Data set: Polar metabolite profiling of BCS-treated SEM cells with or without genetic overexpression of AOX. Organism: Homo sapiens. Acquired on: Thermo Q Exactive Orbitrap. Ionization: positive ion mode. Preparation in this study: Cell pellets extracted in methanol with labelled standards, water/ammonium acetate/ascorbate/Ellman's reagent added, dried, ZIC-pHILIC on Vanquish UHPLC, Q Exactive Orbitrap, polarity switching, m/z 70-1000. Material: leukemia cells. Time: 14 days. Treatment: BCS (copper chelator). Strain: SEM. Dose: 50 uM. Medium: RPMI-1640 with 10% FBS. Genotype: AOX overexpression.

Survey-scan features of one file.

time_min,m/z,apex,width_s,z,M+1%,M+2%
14.22,175.111,1.8e5,22,-,-,-
14.22,219.082,1.4e5,18,-,-,-
14.22,157.108,4.5e4,14,-,-,-
14.22,263.104,3.7e4,20,-,-,-
14.25,207.109,2.1e5,20,-,-,-
14.25,175.129,6.8e4,22,-,-,-
14.25,175.057,5.8e4,23,-,-,-
14.25,185.138,4.9e4,19,-,-,-
14.25,179.063,3.7e4,216,-,-,-
14.28,185.119,1.6e5,19,-,-,-
14.28,828.250,1.1e5,11,-,-,-
14.28,167.103,1.1e5,19,-,-,-
14.28,138.105,1.0e5,20,-,-,-
14.28,229.090,7.5e4,19,-,-,-
14.28,558.983,5.6e4,14,-,-,-
14.28,580.953,4.4e4,12,-,-,-
14.28,185.060,3.5e4,25,-,-,-
14.30,185.134,6.0e4,25,-,-,-
14.33,539.992,4.5e4,40,-,-,-
14.33,122.084,3.7e4,22,-,-,-
14.38,114.091,6.0e5,57,-,-,-
14.38,779.601,4.6e4,5,-,-,-
14.40,91.054,3.7e4,450,-,-,-
14.51,156.138,3.5e4,425,-,-,-
14.53,723.969,4.9e4,14,-,-,-
14.56,193.143,8.7e4,479,-,-,-
14.69,189.134,9.3e4,19,-,-,-
14.72,184.180,1.2e5,489,-,-,-
14.74,521.063,8.7e4,16,-,-,-
14.74,710.500,4.2e4,33,-,-,-
14.82,111.091,3.0e5,633,-,-,-
14.82,186.196,3.9e4,453,-,-,-
14.82,322.908,3.4e4,227,-,-,-
14.90,157.133,4.9e4,249,-,-,-
15.00,431.382,4.3e4,106,-,-,-
15.03,140.126,3.9e4,444,-,-,-
15.21,296.044,5.5e4,106,-,-,-
15.23,262.887,6.0e4,19,-,-,-
15.23,709.641,5.6e4,23,-,-,-
15.26,257.932,1.3e5,17,-,-,-
15.34,168.138,3.9e4,255,-,-,-
15.36,456.936,1.1e5,19,1,19,-
15.47,429.998,6.0e4,17,-,-,-
15.47,134.056,4.7e4,39,-,-,-
15.47,113.071,3.6e4,410,-,-,-
15.54,116.045,6.7e4,47,-,-,-
15.62,284.196,5.1e4,121,-,-,-
15.67,709.641,3.5e4,22,-,-,-
15.83,400.884,3.5e4,227,-,-,-
15.86,239.128,6.0e4,476,-,-,-
15.96,172.133,1.6e5,510,-,-,-
15.96,89.107,1.3e5,275,-,-,-
15.96,798.991,5.8e4,23,1,43,-
15.96,827.916,4.8e4,14,-,-,-
15.99,72.081,1.8e5,286,-,-,-
16.19,139.111,3.8e4,467,-,-,-
16.37,210.196,3.6e4,229,-,-,-
16.45,280.982,3.8e4,81,-,-,-
16.50,256.983,4.1e4,126,-,-,-
16.53,176.103,9.4e4,30,-,-,-
16.69,311.944,5.3e4,140,-,-,-
16.76,158.165,2.6e5,101,1,8,-
16.79,233.967,4.9e4,126,-,-,-
16.79,346.980,3.8e4,125,-,-,-
16.79,136.105,3.5e4,249,-,-,-
16.90,367.091,5.0e4,92,-,-,-
16.95,375.935,7.0e4,142,-,-,-
16.97,351.935,9.5e4,128,-,-,-
17.00,452.879,6.2e4,123,-,-,-
17.03,163.132,1.8e5,615,1,9,-
17.05,221.016,4.5e4,129,-,-,-
17.08,164.103,1.1e5,41,-,-,-
17.08,273.959,4.3e4,97,-,-,-
17.08,125.038,3.6e4,309,-,-,-
17.10,180.044,6.0e4,210,-,-,-
17.10,710.214,4.0e4,23,-,-,-
17.13,378.898,4.3e4,137,-,-,-
17.13,141.051,3.6e4,216,-,-,-
17.16,274.943,4.1e4,81,-,-,-
17.18,274.993,5.6e4,137,-,-,-
17.21,287.221,4.0e4,430,-,-,-
17.23,297.959,6.6e4,120,-,-,-
17.36,143.039,1.6e5,117,-,-,-
17.42,374.901,1.5e5,77,1,16,-
17.42,119.039,3.9e4,70,-,-,-
17.52,198.000,5.7e4,112,-,-,-
17.55,440.941,4.4e4,20,-,-,-
17.57,710.071,4.0e4,11,-,-,-
17.60,197.016,8.8e4,105,-,-,-
17.60,161.050,6.9e4,109,-,-,-
17.60,438.839,4.8e4,52,-,-,-
17.62,422.863,3.8e4,41,-,-,-
17.65,296.924,9.3e4,42,-,-,-
17.68,202.921,8.9e4,48,-,-,-
17.68,136.949,3.7e4,72,-,-,-
17.70,186.944,9.9e4,40,-,-,-
17.70,218.948,5.4e4,20,-,-,-
17.70,362.896,4.5e4,12,-,-,-
17.70,400.854,3.6e4,9,-,-,-
17.73,374.855,3.8e4,11,-,-,-
